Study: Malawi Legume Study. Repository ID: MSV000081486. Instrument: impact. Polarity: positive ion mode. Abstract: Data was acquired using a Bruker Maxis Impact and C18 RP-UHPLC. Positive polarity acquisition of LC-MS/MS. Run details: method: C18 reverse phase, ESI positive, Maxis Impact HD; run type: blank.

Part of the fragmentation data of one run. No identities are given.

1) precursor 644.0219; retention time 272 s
Mz 98.9874, i 45
Mz 168.9830, i 63
Mz 169.0166, i 53
Mz 215.0503, i 59
Mz 224.1282, i 59
Mz 237.0361, i 49
Mz 269.0377, i 67
Mz 283.8175, i 67
Mz 289.9528, i 55
Mz 290.9218, i 49
Mz 298.9038, i 55
Mz 332.1350, i 47
Mz 333.1360, i 80
Mz 340.9941, i 51
Mz 343.0918, i 55
Mz 352.8812, i 47
Mz 380.9053, i 63
Mz 461.4341, i 73
Mz 518.4483, i 100
Mz 532.2416, i 65
Mz 545.9487, i 59
Mz 640.9998, i 84

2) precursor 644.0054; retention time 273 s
Mz 150.0193, i 7
Mz 151.9789, i 6
Mz 188.9218, i 7
Mz 245.0684, i 8
Mz 267.1738, i 6
Mz 280.0536, i 7
Mz 346.2367, i 6
Mz 374.1449, i 7
Mz 386.1463, i 10
Mz 417.9678, i 7
Mz 429.3061, i 8
Mz 439.8531, i 9
Mz 450.4515, i 6
Mz 453.9584, i 6
Mz 476.8618, i 7
Mz 564.4282, i 8
Mz 568.9553, i 9
Mz 579.5347, i 8
Mz 602.0140, i 12
Mz 616.7143, i 9
Mz 641.0087, i 16
Mz 644.0090, i 100

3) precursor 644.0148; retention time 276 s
Mz 151.9597, i 7
Mz 282.9029, i 10
Mz 299.2573, i 12
Mz 329.1224, i 8
Mz 337.1057, i 7
Mz 376.9672, i 8
Mz 378.8660, i 9
Mz 450.8930, i 7
Mz 451.1248, i 7
Mz 494.3839, i 12
Mz 502.9906, i 14
Mz 525.4116, i 8
Mz 550.0060, i 7
Mz 552.9766, i 8
Mz 553.9300, i 8
Mz 567.0156, i 7
Mz 567.0911, i 9
Mz 577.0336, i 7
Mz 581.9247, i 7
Mz 623.2394, i 7
Mz 638.0249, i 7
Mz 644.0162, i 100

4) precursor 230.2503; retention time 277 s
Mz 149.0147, i 8
Mz 158.9944, i 6
Mz 163.0008, i 9
Mz 166.1622, i 6
Mz 166.8677, i 8
Mz 167.9459, i 6
Mz 174.1034, i 10
Mz 175.0149, i 5
Mz 181.0098, i 7
Mz 187.1190, i 11
Mz 198.1392, i 7
Mz 199.1564, i 11
Mz 200.1947, i 8
Mz 205.0104, i 8
Mz 213.1898, i 12
Mz 213.2210, i 8
Mz 216.9808, i 11
Mz 230.2477, i 100

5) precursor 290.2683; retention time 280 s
Mz 88.0402, i 6
Mz 97.0245, i 6
Mz 110.9731, i 6
Mz 131.0708, i 7
Mz 145.0019, i 5
Mz 151.0158, i 6
Mz 164.0043, i 6
Mz 176.0853, i 8
Mz 184.0719, i 9
Mz 186.9217, i 5
Mz 203.0009, i 7
Mz 214.9970, i 6
Mz 225.1303, i 7
Mz 231.1030, i 9
Mz 242.2477, i 19
Mz 248.9413, i 6
Mz 250.0151, i 8
Mz 262.9222, i 6
Mz 265.0216, i 7
Mz 266.0253, i 6
Mz 281.1970, i 7
Mz 290.2690, i 100

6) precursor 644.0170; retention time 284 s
Mz 164.0986, i 9
Mz 169.0265, i 11
Mz 188.0144, i 8
Mz 203.2560, i 7
Mz 204.9976, i 6
Mz 251.0255, i 8
Mz 254.0007, i 8
Mz 254.0348, i 7
Mz 363.3570, i 8
Mz 374.9480, i 8
Mz 483.0024, i 10
Mz 492.9851, i 8
Mz 533.9939, i 9
Mz 538.8096, i 7
Mz 556.3214, i 8
Mz 560.9249, i 7
Mz 574.5388, i 8
Mz 581.0048, i 8
Mz 603.0450, i 10
Mz 632.3079, i 8
Mz 641.5050, i 8
Mz 644.0135, i 100

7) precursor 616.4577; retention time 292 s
Mz 125.9902, i 41
Mz 206.9686, i 40
Mz 210.9200, i 40
Mz 212.9148, i 49
Mz 243.9435, i 68
Mz 245.9367, i 75
Mz 246.9236, i 74
Mz 247.9337, i 68
Mz 254.9345, i 55
Mz 267.9414, i 85
Mz 269.9356, i 46
Mz 274.9329, i 58
Mz 285.9498, i 61
Mz 287.9503, i 44
Mz 289.9446, i 56
Mz 309.9533, i 39
Mz 311.9505, i 42
Mz 331.9561, i 85
Mz 391.9731, i 45
Mz 393.9724, i 74
Mz 475.9960, i 52
Mz 540.0080, i 100

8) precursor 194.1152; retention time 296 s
Mz 82.0271, i 5
Mz 134.9606, i 7
Mz 135.0446, i 19
Mz 135.1176, i 5
Mz 148.9926, i 5
Mz 150.0882, i 7
Mz 154.9586, i 5
Mz 167.0202, i 7
Mz 168.9907, i 5
Mz 169.9876, i 5
Mz 170.9776, i 8
Mz 175.1128, i 5
Mz 194.1159, i 100

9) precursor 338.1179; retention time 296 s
Mz 159.0086, i 55
Mz 166.0860, i 52
Mz 166.9060, i 45
Mz 189.0124, i 50
Mz 206.9677, i 83
Mz 207.1672, i 48
Mz 218.0107, i 93
Mz 221.0270, i 50
Mz 235.1142, i 62
Mz 244.1224, i 76
Mz 246.9152, i 64
Mz 249.9123, i 79
Mz 267.0536, i 62
Mz 268.0723, i 74
Mz 268.9685, i 48
Mz 271.0040, i 100
Mz 275.0230, i 79
Mz 282.0916, i 69
Mz 286.9286, i 60
Mz 293.9496, i 55
Mz 298.9333, i 60
Mz 335.9917, i 60

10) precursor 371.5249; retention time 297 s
Mz 81.0672, i 38
Mz 131.0061, i 58
Mz 160.9197, i 35
Mz 189.1593, i 43
Mz 236.0159, i 38
Mz 243.9409, i 35
Mz 247.9381, i 33
Mz 249.9234, i 43
Mz 287.9500, i 45
Mz 294.0606, i 32
Mz 301.8805, i 41
Mz 324.1787, i 35
Mz 325.0005, i 32
Mz 328.9504, i 35
Mz 329.9578, i 36
Mz 337.9477, i 52
Mz 347.1995, i 51
Mz 347.3109, i 46
Mz 348.7310, i 52
Mz 349.0031, i 100
Mz 355.8632, i 41
Mz 360.0089, i 36

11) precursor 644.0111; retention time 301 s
Mz 103.0499, i 6
Mz 153.0302, i 8
Mz 179.0450, i 9
Mz 296.9254, i 11
Mz 344.9229, i 10
Mz 347.0310, i 6
Mz 383.1681, i 6
Mz 385.9759, i 12
Mz 415.4125, i 8
Mz 423.0067, i 6
Mz 457.1961, i 6
Mz 468.9384, i 6
Mz 477.1757, i 7
Mz 488.4057, i 7
Mz 533.0012, i 7
Mz 534.7606, i 6
Mz 548.9589, i 6
Mz 549.4755, i 10
Mz 550.2401, i 7
Mz 592.5214, i 11
Mz 602.0381, i 9
Mz 644.0126, i 100

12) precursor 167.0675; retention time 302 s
Mz 84.9594, i 100
Mz 85.9629, i 7
Mz 95.0469, i 6
Mz 102.9691, i 5
Mz 105.0316, i 5
Mz 120.9818, i 11
Mz 122.0336, i 5
Mz 122.9626, i 6
Mz 124.0842, i 7
Mz 125.9858, i 16
Mz 128.9799, i 4
Mz 131.0063, i 8
Mz 143.9992, i 5
Mz 149.0123, i 4
Mz 150.0671, i 6
Mz 162.0082, i 25

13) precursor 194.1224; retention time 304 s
Mz 100.9965, i 38
Mz 112.0026, i 30
Mz 123.0796, i 42
Mz 135.0419, i 27
Mz 139.0395, i 32
Mz 148.9907, i 23
Mz 149.0626, i 27
Mz 167.0707, i 100
Mz 169.9497, i 34
Mz 170.0837, i 47
Mz 172.0925, i 52
Mz 173.1170, i 49
Mz 177.0080, i 33

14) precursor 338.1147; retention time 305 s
Mz 114.0825, i 87
Mz 115.9623, i 63
Mz 123.1180, i 100
Mz 184.9802, i 93
Mz 190.9503, i 87
Mz 217.0103, i 77
Mz 219.0307, i 100
Mz 234.9539, i 67
Mz 249.0960, i 70
Mz 275.0463, i 80
Mz 279.0914, i 60
Mz 281.1436, i 70
Mz 288.9799, i 97
Mz 291.0159, i 90
Mz 295.1214, i 53
Mz 307.9396, i 57
Mz 312.9213, i 73
Mz 321.0877, i 70
Mz 331.2213, i 63

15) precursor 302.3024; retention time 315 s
Mz 88.0765, i 51
Mz 105.0323, i 62
Mz 147.0301, i 46
Mz 155.1175, i 49
Mz 157.0125, i 44
Mz 194.9020, i 51
Mz 195.0444, i 100
Mz 201.1010, i 74
Mz 205.2382, i 62
Mz 221.0371, i 46
Mz 224.1133, i 64
Mz 240.2711, i 67
Mz 274.9010, i 59
Mz 276.9726, i 74
Mz 277.9435, i 67
Mz 279.0966, i 69
Mz 284.2988, i 49
Mz 292.0270, i 69
Mz 292.2034, i 85

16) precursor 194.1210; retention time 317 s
Mz 89.0586, i 6
Mz 95.0845, i 6
Mz 117.9939, i 5
Mz 128.9845, i 8
Mz 135.0461, i 28
Mz 137.1156, i 5
Mz 149.0148, i 8
Mz 149.9929, i 8
Mz 171.0160, i 6
Mz 178.0132, i 7
Mz 180.0032, i 6
Mz 183.0437, i 6
Mz 194.1182, i 100

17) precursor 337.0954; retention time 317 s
Mz 81.0686, i 46
Mz 130.0877, i 33
Mz 149.1304, i 40
Mz 161.0175, i 52
Mz 186.9258, i 42
Mz 194.9106, i 31
Mz 214.0394, i 42
Mz 230.9705, i 40
Mz 249.0159, i 40
Mz 252.9413, i 35
Mz 254.0873, i 48
Mz 258.9987, i 31
Mz 263.0069, i 100
Mz 301.9355, i 37
Mz 305.0248, i 38
Mz 310.9514, i 63
Mz 314.9308, i 50
Mz 331.2079, i 38
Mz 334.9562, i 67

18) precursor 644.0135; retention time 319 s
Mz 317.0695, i 8
Mz 332.4014, i 7
Mz 333.0154, i 8
Mz 334.9341, i 7
Mz 347.0978, i 7
Mz 402.8358, i 8
Mz 418.3233, i 10
Mz 433.9165, i 7
Mz 470.2693, i 9
Mz 493.9029, i 8
Mz 501.9037, i 7
Mz 521.3329, i 7
Mz 536.7830, i 7
Mz 553.4888, i 7
Mz 560.4883, i 11
Mz 567.0873, i 8
Mz 600.9565, i 8
Mz 633.0637, i 10
Mz 640.6662, i 11
Mz 641.0176, i 15
Mz 641.5176, i 8
Mz 644.0073, i 100

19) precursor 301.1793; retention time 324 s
Mz 101.0619, i 67
Mz 106.0856, i 64
Mz 158.9975, i 76
Mz 174.2197, i 85
Mz 195.0328, i 76
Mz 201.0934, i 64
Mz 203.1837, i 61
Mz 205.0377, i 70
Mz 220.8592, i 64
Mz 238.8851, i 52
Mz 239.0894, i 70
Mz 239.1982, i 82
Mz 246.9857, i 58
Mz 255.0709, i 55
Mz 267.0557, i 58
Mz 269.9933, i 76
Mz 278.9510, i 100
Mz 289.9358, i 82
Mz 291.0122, i 76
Mz 296.9859, i 58
Mz 299.0880, i 67
Mz 299.3083, i 67

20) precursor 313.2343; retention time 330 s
Mz 105.0328, i 16
Mz 120.0549, i 8
Mz 121.0269, i 8
Mz 128.1166, i 8
Mz 130.0828, i 7
Mz 131.0004, i 7
Mz 149.0580, i 100
Mz 159.1029, i 9
Mz 171.0860, i 6
Mz 185.9549, i 8
Mz 212.8933, i 8
Mz 227.0033, i 11
Mz 251.0901, i 6
Mz 265.2120, i 8
Mz 267.2325, i 7
Mz 267.9370, i 10
Mz 272.9804, i 7
Mz 277.0039, i 8
Mz 286.9258, i 7
Mz 293.0578, i 7
Mz 295.2223, i 16
Mz 313.2341, i 54

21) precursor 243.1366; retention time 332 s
Mz 85.0967, i 6
Mz 99.0818, i 6
Mz 130.9658, i 7
Mz 135.0079, i 7
Mz 136.9328, i 10
Mz 178.9660, i 11
Mz 197.0146, i 5
Mz 198.9898, i 7
Mz 226.0760, i 7
Mz 227.0954, i 6
Mz 237.0801, i 7
Mz 238.9189, i 5
Mz 243.1342, i 100

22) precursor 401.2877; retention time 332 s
Mz 75.9408, i 9
Mz 89.0502, i 10
Mz 105.0291, i 8
Mz 115.9634, i 7
Mz 116.9718, i 7
Mz 159.1209, i 9
Mz 212.9684, i 8
Mz 232.9140, i 8
Mz 235.0160, i 7
Mz 247.9264, i 16
Mz 250.9479, i 11
Mz 270.9888, i 8
Mz 276.8615, i 11
Mz 309.1018, i 8
Mz 321.2030, i 7
Mz 327.9290, i 7
Mz 331.0518, i 11
Mz 346.8346, i 9
Mz 366.9966, i 17
Mz 377.0030, i 7
Mz 399.3073, i 12
Mz 401.2888, i 100

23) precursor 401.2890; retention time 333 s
Mz 115.0399, i 9
Mz 115.9581, i 9
Mz 133.9615, i 8
Mz 136.0150, i 9
Mz 148.0758, i 8
Mz 197.0123, i 8
Mz 202.8960, i 9
Mz 245.9361, i 8
Mz 260.1653, i 8
Mz 267.9471, i 9
Mz 294.9409, i 9
Mz 294.9947, i 11
Mz 362.0268, i 12
Mz 365.1825, i 11
Mz 369.0081, i 9
Mz 378.8862, i 10
Mz 379.0160, i 8
Mz 381.2137, i 9
Mz 385.2295, i 9
Mz 399.2336, i 10
Mz 399.3075, i 18
Mz 401.2867, i 100

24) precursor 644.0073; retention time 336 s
Mz 99.9887, i 5
Mz 101.0582, i 5
Mz 133.0877, i 5
Mz 149.0145, i 5
Mz 162.1188, i 8
Mz 192.0220, i 5
Mz 228.1849, i 5
Mz 268.9972, i 6
Mz 276.1174, i 5
Mz 311.1896, i 5
Mz 364.7921, i 5
Mz 367.0410, i 5
Mz 414.2257, i 6
Mz 435.5337, i 6
Mz 436.6604, i 5
Mz 454.4129, i 6
Mz 465.0280, i 5
Mz 478.0182, i 10
Mz 599.0051, i 5
Mz 609.0546, i 6
Mz 618.8378, i 5
Mz 644.0107, i 100

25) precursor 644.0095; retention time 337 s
Mz 133.9751, i 8
Mz 142.9921, i 8
Mz 173.0609, i 7
Mz 213.1129, i 7
Mz 239.1152, i 7
Mz 299.2518, i 7
Mz 371.1654, i 7
Mz 446.9351, i 11
Mz 480.1705, i 7
Mz 508.5320, i 9
Mz 549.5337, i 8
Mz 563.8694, i 8
Mz 568.5270, i 10
Mz 579.1669, i 8
Mz 584.0681, i 7
Mz 584.8963, i 7
Mz 587.5707, i 10
Mz 599.9488, i 7
Mz 622.2194, i 8
Mz 641.0217, i 13
Mz 641.1340, i 8
Mz 644.0119, i 100

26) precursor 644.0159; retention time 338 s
Mz 147.0553, i 6
Mz 200.0064, i 5
Mz 207.1749, i 4
Mz 220.8965, i 5
Mz 244.9169, i 5
Mz 257.0580, i 6
Mz 285.2454, i 5
Mz 321.0568, i 5
Mz 351.1393, i 5
Mz 386.9302, i 5
Mz 439.8132, i 6
Mz 494.3122, i 7
Mz 559.0792, i 5
Mz 574.9767, i 6
Mz 578.4793, i 4
Mz 582.9839, i 4
Mz 593.9268, i 7
Mz 595.5032, i 5
Mz 602.0334, i 5
Mz 609.4892, i 6
Mz 641.0054, i 9
Mz 644.0063, i 100

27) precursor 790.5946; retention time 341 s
Mz 167.0342, i 38
Mz 168.0202, i 34
Mz 170.9019, i 38
Mz 184.0484, i 35
Mz 198.0061, i 34
Mz 211.9705, i 34
Mz 217.1384, i 39
Mz 233.1761, i 38
Mz 280.9052, i 34
Mz 413.1798, i 57
Mz 422.3488, i 49
Mz 463.0193, i 34
Mz 476.3118, i 38
Mz 621.8660, i 34
Mz 677.1742, i 36
Mz 687.2546, i 46
Mz 702.0587, i 47
Mz 710.3689, i 35
Mz 727.3923, i 36
Mz 728.0118, i 38
Mz 787.9731, i 41
Mz 790.5836, i 100

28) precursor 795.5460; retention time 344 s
Mz 140.0628, i 5
Mz 186.0759, i 3
Mz 230.9932, i 3
Mz 274.8703, i 4
Mz 279.2044, i 4
Mz 298.9723, i 4
Mz 354.0265, i 5
Mz 391.7303, i 4
Mz 414.0491, i 3
Mz 433.9150, i 3
Mz 435.9836, i 4
Mz 445.2790, i 4
Mz 456.0297, i 6
Mz 476.9808, i 4
Mz 556.0240, i 4
Mz 593.2209, i 4
Mz 643.5113, i 4
Mz 687.9816, i 4
Mz 701.9407, i 5
Mz 734.0592, i 5
Mz 746.8763, i 5
Mz 795.5518, i 100

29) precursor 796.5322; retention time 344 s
Mz 184.0690, i 96
Mz 264.2681, i 54
Mz 290.0082, i 50
Mz 296.8696, i 50
Mz 310.8954, i 52
Mz 413.0474, i 63
Mz 444.1754, i 67
Mz 472.9753, i 57
Mz 496.0046, i 52
Mz 506.2247, i 52
Mz 525.2883, i 61
Mz 538.5248, i 100
Mz 623.6950, i 52
Mz 626.5922, i 50
Mz 655.0710, i 50
Mz 661.9794, i 54
Mz 671.9048, i 54
Mz 687.0377, i 52
Mz 731.1411, i 78
Mz 735.8863, i 52
Mz 737.8685, i 50
Mz 743.9324, i 63

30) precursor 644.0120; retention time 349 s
Mz 120.0816, i 6
Mz 176.0909, i 8
Mz 220.9684, i 8
Mz 230.9254, i 6
Mz 234.1037, i 8
Mz 253.1337, i 8
Mz 269.9384, i 9
Mz 278.2957, i 7
Mz 279.9830, i 7
Mz 313.2783, i 7
Mz 317.0487, i 14
Mz 385.1080, i 8
Mz 465.2283, i 12
Mz 474.0186, i 6
Mz 498.2767, i 9
Mz 544.3180, i 8
Mz 554.6570, i 8
Mz 563.1947, i 7
Mz 587.0322, i 8
Mz 613.9563, i 7
Mz 624.3674, i 9
Mz 644.0137, i 100

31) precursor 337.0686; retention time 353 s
Mz 94.0258, i 33
Mz 109.1032, i 70
Mz 126.8778, i 27
Mz 135.0817, i 33
Mz 163.0756, i 38
Mz 168.0177, i 58
Mz 223.0237, i 36
Mz 251.9245, i 29
Mz 269.0785, i 24
Mz 270.9292, i 29
Mz 287.9545, i 47
Mz 290.9278, i 24
Mz 311.9240, i 30
Mz 331.2095, i 100

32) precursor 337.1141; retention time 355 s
Mz 138.1008, i 46
Mz 175.0612, i 54
Mz 189.0375, i 59
Mz 194.9069, i 78
Mz 201.1242, i 57
Mz 231.0462, i 92
Mz 232.9957, i 57
Mz 253.9442, i 49
Mz 259.2086, i 84
Mz 266.9813, i 49
Mz 277.2119, i 81
Mz 285.0744, i 51
Mz 291.0559, i 100
Mz 305.9794, i 76
Mz 307.9474, i 86
Mz 317.1661, i 57
Mz 332.9442, i 51
Mz 333.9873, i 46
Mz 335.2155, i 49

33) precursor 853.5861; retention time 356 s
Mz 93.0560, i 4
Mz 162.9487, i 4
Mz 230.8521, i 3
Mz 294.2337, i 4
Mz 302.9414, i 3
Mz 308.1647, i 3
Mz 344.9731, i 4
Mz 370.1707, i 4
Mz 372.1982, i 3
Mz 500.8056, i 4
Mz 540.9623, i 3
Mz 572.0054, i 5
Mz 583.8672, i 3
Mz 620.0933, i 4
Mz 709.3655, i 7
Mz 709.4609, i 4
Mz 729.7785, i 5
Mz 787.8069, i 4
Mz 798.5894, i 5
Mz 810.2816, i 3
Mz 851.3663, i 4
Mz 853.5920, i 100

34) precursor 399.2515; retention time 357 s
Mz 98.9604, i 5
Mz 101.0931, i 35
Mz 115.9626, i 5
Mz 143.0110, i 28
Mz 199.0745, i 68
Mz 210.9667, i 9
Mz 227.0613, i 6
Mz 250.9689, i 6
Mz 299.1275, i 16
Mz 299.1600, i 100
Mz 300.1714, i 8
Mz 314.0533, i 7
Mz 329.2041, i 10
Mz 330.8280, i 7
Mz 346.4270, i 6
Mz 352.9371, i 7
Mz 356.9823, i 6
Mz 367.0027, i 7
Mz 367.2699, i 6
Mz 377.0204, i 7
Mz 391.8031, i 6
Mz 399.2553, i 78

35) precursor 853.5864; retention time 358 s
Mz 184.0700, i 15
Mz 235.9799, i 5
Mz 316.9918, i 4
Mz 366.1439, i 5
Mz 403.2562, i 7
Mz 406.9964, i 6
Mz 407.0887, i 7
Mz 416.3286, i 8
Mz 427.0505, i 7
Mz 432.4770, i 5
Mz 449.2048, i 5
Mz 639.6163, i 8
Mz 698.9874, i 5
Mz 722.9622, i 5
Mz 731.3439, i 5
Mz 781.0532, i 6
Mz 804.1400, i 5
Mz 811.0895, i 5
Mz 821.1436, i 5
Mz 830.1860, i 6
Mz 833.0215, i 5
Mz 853.5850, i 100

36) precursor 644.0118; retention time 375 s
Mz 85.0681, i 8
Mz 122.0976, i 9
Mz 138.0654, i 9
Mz 141.0684, i 11
Mz 145.0498, i 9
Mz 234.0626, i 9
Mz 266.9678, i 13
Mz 294.1482, i 7
Mz 385.2401, i 9
Mz 436.0248, i 13
Mz 443.0512, i 9
Mz 445.7515, i 9
Mz 461.1900, i 7
Mz 468.2437, i 10
Mz 473.2197, i 9
Mz 552.2486, i 12
Mz 585.9846, i 11
Mz 590.5527, i 11
Mz 600.1814, i 9
Mz 615.0505, i 12
Mz 640.4302, i 8
Mz 644.0118, i 100

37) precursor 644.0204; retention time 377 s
Mz 140.0788, i 7
Mz 243.0324, i 11
Mz 246.8756, i 11
Mz 254.9285, i 7
Mz 282.8452, i 7
Mz 298.1282, i 6
Mz 349.0479, i 7
Mz 349.8048, i 7
Mz 354.2068, i 6
Mz 361.1098, i 8
Mz 393.9496, i 7
Mz 447.1947, i 7
Mz 456.9936, i 7
Mz 461.7491, i 7
Mz 462.9789, i 6
Mz 465.2294, i 10
Mz 519.2095, i 6
Mz 602.0312, i 6
Mz 622.0258, i 8
Mz 625.4401, i 6
Mz 640.4150, i 10
Mz 644.0126, i 100

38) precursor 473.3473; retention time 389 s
Mz 100.9928, i 5
Mz 129.1002, i 8
Mz 137.1072, i 7
Mz 149.0109, i 7
Mz 176.1346, i 8
Mz 236.8939, i 7
Mz 256.9852, i 9
Mz 268.9098, i 8
Mz 275.7076, i 6
Mz 292.9902, i 5
Mz 313.8516, i 5
Mz 337.2010, i 8
Mz 413.3397, i 4
Mz 421.9820, i 11
Mz 424.9964, i 5
Mz 428.5248, i 10
Mz 428.8933, i 8
Mz 432.3230, i 10
Mz 433.2610, i 5
Mz 470.2340, i 6
Mz 471.1107, i 5
Mz 473.3460, i 100

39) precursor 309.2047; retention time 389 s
Mz 76.0365, i 12
Mz 95.0838, i 6
Mz 118.9193, i 8
Mz 155.9731, i 10
Mz 177.9518, i 8
Mz 184.9841, i 5
Mz 211.9673, i 7
Mz 226.0119, i 7
Mz 242.0466, i 7
Mz 245.1485, i 7
Mz 245.1944, i 9
Mz 253.1350, i 5
Mz 258.0505, i 11
Mz 262.0003, i 7
Mz 266.1488, i 9
Mz 281.0912, i 8
Mz 289.1664, i 11
Mz 307.0533, i 9
Mz 309.2054, i 100

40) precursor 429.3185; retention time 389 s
Mz 136.9340, i 6
Mz 195.1529, i 8
Mz 252.0076, i 6
Mz 258.9385, i 5
Mz 292.1366, i 6
Mz 297.0275, i 5
Mz 301.2130, i 7
Mz 303.1109, i 7
Mz 312.2256, i 4
Mz 332.8268, i 5
Mz 348.9676, i 6
Mz 367.1320, i 5
Mz 369.1038, i 8
Mz 384.1180, i 4
Mz 391.1197, i 6
Mz 393.9643, i 5
Mz 403.7327, i 6
Mz 407.1010, i 5
Mz 409.1485, i 5
Mz 429.3182, i 100

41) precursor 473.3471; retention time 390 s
Mz 117.9945, i 8
Mz 121.0987, i 6
Mz 132.9851, i 7
Mz 156.9668, i 8
Mz 173.0264, i 5
Mz 194.9395, i 6
Mz 234.9287, i 5
Mz 251.0439, i 5
Mz 252.0573, i 8
Mz 262.9354, i 5
Mz 283.0014, i 6
Mz 321.0985, i 5
Mz 353.2056, i 7
Mz 357.1788, i 7
Mz 392.3843, i 6
Mz 396.8510, i 6
Mz 399.0145, i 10
Mz 404.2281, i 5
Mz 419.2396, i 7
Mz 427.3181, i 7
Mz 471.3230, i 6
Mz 473.3444, i 100

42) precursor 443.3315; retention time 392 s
Mz 84.0450, i 8
Mz 139.1112, i 5
Mz 149.0119, i 5
Mz 153.1347, i 7
Mz 161.1255, i 5
Mz 164.9914, i 7
Mz 167.0428, i 4
Mz 232.9285, i 4
Mz 259.9926, i 4
Mz 268.8109, i 7
Mz 274.8476, i 7
Mz 292.2404, i 6
Mz 323.1782, i 4
Mz 327.1676, i 6
Mz 331.2385, i 6
Mz 342.9343, i 6
Mz 387.3254, i 4
Mz 392.6804, i 7
Mz 402.8615, i 5
Mz 403.7415, i 5
Mz 423.2744, i 4
Mz 443.3330, i 100

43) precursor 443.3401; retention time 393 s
Mz 151.1454, i 6
Mz 188.8861, i 5
Mz 222.8992, i 5
Mz 243.0568, i 4
Mz 252.9456, i 6
Mz 253.9836, i 8
Mz 275.9940, i 6
Mz 310.2766, i 8
Mz 318.9421, i 6
Mz 332.2246, i 5
Mz 333.0545, i 4
Mz 347.3231, i 6
Mz 355.1801, i 4
Mz 355.2139, i 4
Mz 405.1818, i 6
Mz 418.1828, i 7
Mz 437.1157, i 6
Mz 441.0043, i 6
Mz 443.3355, i 100

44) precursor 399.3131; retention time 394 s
Mz 85.0311, i 5
Mz 115.9663, i 5
Mz 149.0116, i 10
Mz 167.0232, i 9
Mz 171.1404, i 7
Mz 184.0815, i 6
Mz 210.8973, i 7
Mz 225.9331, i 5
Mz 229.0374, i 6
Mz 281.1755, i 6
Mz 284.9672, i 6
Mz 299.1585, i 5
Mz 303.0154, i 6
Mz 334.1941, i 6
Mz 337.1432, i 6
Mz 340.3396, i 7
Mz 347.2131, i 6
Mz 360.7800, i 8
Mz 362.9305, i 7
Mz 367.2323, i 5
Mz 377.9943, i 7
Mz 399.3087, i 100

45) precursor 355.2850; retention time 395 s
Mz 109.0961, i 7
Mz 115.0591, i 10
Mz 117.0741, i 7
Mz 184.0766, i 11
Mz 184.9685, i 6
Mz 197.0033, i 6
Mz 220.8960, i 7
Mz 238.9702, i 9
Mz 247.2116, i 5
Mz 258.8902, i 7
Mz 270.8691, i 7
Mz 277.0310, i 7
Mz 287.8976, i 7
Mz 313.2301, i 9
Mz 313.2821, i 7
Mz 331.2040, i 8
Mz 331.3073, i 7
Mz 353.2727, i 7
Mz 355.2837, i 100

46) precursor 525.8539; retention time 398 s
Mz 85.1048, i 18
Mz 104.1070, i 24
Mz 186.0293, i 20
Mz 186.1237, i 20
Mz 226.0710, i 21
Mz 294.9379, i 23
Mz 314.8602, i 19
Mz 323.1361, i 21
Mz 327.1877, i 19
Mz 339.2939, i 28
Mz 341.2980, i 89
Mz 342.3009, i 23
Mz 421.2524, i 24
Mz 421.2697, i 34
Mz 422.9438, i 24
Mz 427.2952, i 23
Mz 427.5231, i 20
Mz 459.1945, i 19
Mz 492.0366, i 29
Mz 503.8202, i 28
Mz 508.3026, i 33
Mz 525.8572, i 100

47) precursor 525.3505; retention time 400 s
Mz 79.0539, i 8
Mz 88.0408, i 31
Mz 117.0884, i 13
Mz 140.0641, i 8
Mz 155.0119, i 18
Mz 173.0202, i 9
Mz 186.1210, i 12
Mz 230.1215, i 9
Mz 247.8342, i 12
Mz 284.0852, i 10
Mz 308.1770, i 8
Mz 339.2899, i 10
Mz 341.3045, i 100
Mz 342.3020, i 13
Mz 368.0205, i 10
Mz 414.0846, i 15
Mz 421.2718, i 11
Mz 465.3241, i 8
Mz 488.5111, i 11
Mz 522.6039, i 11
Mz 523.4446, i 13
Mz 525.3532, i 99

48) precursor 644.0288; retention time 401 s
Mz 136.9192, i 63
Mz 156.9466, i 58
Mz 177.1166, i 55
Mz 227.0229, i 66
Mz 255.2563, i 58
Mz 287.0041, i 61
Mz 315.6635, i 76
Mz 320.8827, i 100
Mz 330.9384, i 63
Mz 361.0088, i 58
Mz 431.0972, i 58
Mz 465.8291, i 92
Mz 479.0164, i 74
Mz 482.8817, i 87
Mz 507.4180, i 68
Mz 532.3102, i 61
Mz 552.0336, i 79
Mz 564.9954, i 58
Mz 569.5425, i 61
Mz 571.7397, i 58
Mz 613.0635, i 71
Mz 641.8821, i 84

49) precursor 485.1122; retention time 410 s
Mz 80.9450, i 7
Mz 81.0308, i 7
Mz 89.0577, i 22
Mz 106.0515, i 9
Mz 133.0920, i 7
Mz 176.9951, i 8
Mz 188.0300, i 9
Mz 191.0944, i 8
Mz 206.8976, i 9
Mz 223.0882, i 7
Mz 233.1752, i 8
Mz 233.8141, i 10
Mz 314.2386, i 8
Mz 332.9173, i 8
Mz 360.7234, i 8
Mz 443.0431, i 9
Mz 448.2382, i 10
Mz 454.4506, i 7
Mz 470.7564, i 10
Mz 483.2401, i 8
Mz 483.4349, i 9
Mz 485.1190, i 100

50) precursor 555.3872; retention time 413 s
Mz 117.0935, i 20
Mz 118.9905, i 13
Mz 173.0240, i 18
Mz 198.9748, i 17
Mz 236.9747, i 22
Mz 261.2310, i 14
Mz 267.9306, i 23
Mz 277.1449, i 13
Mz 307.9509, i 15
Mz 309.0375, i 15
Mz 328.8246, i 16
Mz 335.0887, i 26
Mz 367.3140, i 14
Mz 371.3532, i 14
Mz 411.9435, i 17
Mz 445.9704, i 18
Mz 478.0421, i 21
Mz 486.9525, i 14
Mz 499.0211, i 17
Mz 531.8990, i 14
Mz 533.1654, i 18
Mz 555.3864, i 100

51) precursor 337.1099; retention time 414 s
Mz 109.1047, i 5
Mz 131.0818, i 3
Mz 191.0387, i 3
Mz 235.1511, i 3
Mz 244.9053, i 3
Mz 261.1734, i 4
Mz 293.1717, i 3
Mz 296.1570, i 4
Mz 299.9122, i 4
Mz 325.9280, i 3
Mz 326.9472, i 4
Mz 335.1825, i 4
Mz 337.1068, i 100

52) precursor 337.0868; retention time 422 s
Mz 91.0549, i 49
Mz 97.1026, i 82
Mz 135.1178, i 56
Mz 142.1249, i 72
Mz 165.8746, i 46
Mz 180.9319, i 62
Mz 184.1682, i 51
Mz 212.2025, i 54
Mz 212.8358, i 41
Mz 254.2146, i 51
Mz 261.0981, i 51
Mz 269.1414, i 64
Mz 281.1350, i 54
Mz 289.1817, i 100
Mz 317.1259, i 51
Mz 321.2986, i 82
Mz 335.2543, i 41
Mz 335.2987, i 46

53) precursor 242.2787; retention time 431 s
Mz 86.1034, i 100
Mz 203.0796, i 52

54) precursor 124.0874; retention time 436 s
Mz 123.0925, i 17
Mz 123.1173, i 7
Mz 124.0575, i 9
Mz 124.0869, i 100

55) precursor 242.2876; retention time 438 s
Mz 82.9426, i 4
Mz 85.0911, i 5
Mz 227.0775, i 6
Mz 242.2840, i 100

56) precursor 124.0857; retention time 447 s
Mz 83.0565, i 6
Mz 107.0627, i 5
Mz 116.9725, i 11
Mz 124.0872, i 100

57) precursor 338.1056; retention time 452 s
Mz 111.0811, i 97
Mz 125.1389, i 100
Mz 147.1168, i 79

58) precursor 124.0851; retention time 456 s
Mz 103.9572, i 8
Mz 115.9634, i 7
Mz 124.0874, i 100

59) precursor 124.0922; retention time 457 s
Mz 116.9779, i 100

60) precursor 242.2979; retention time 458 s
Mz 85.1037, i 100
Mz 158.9730, i 56
Mz 163.1488, i 58
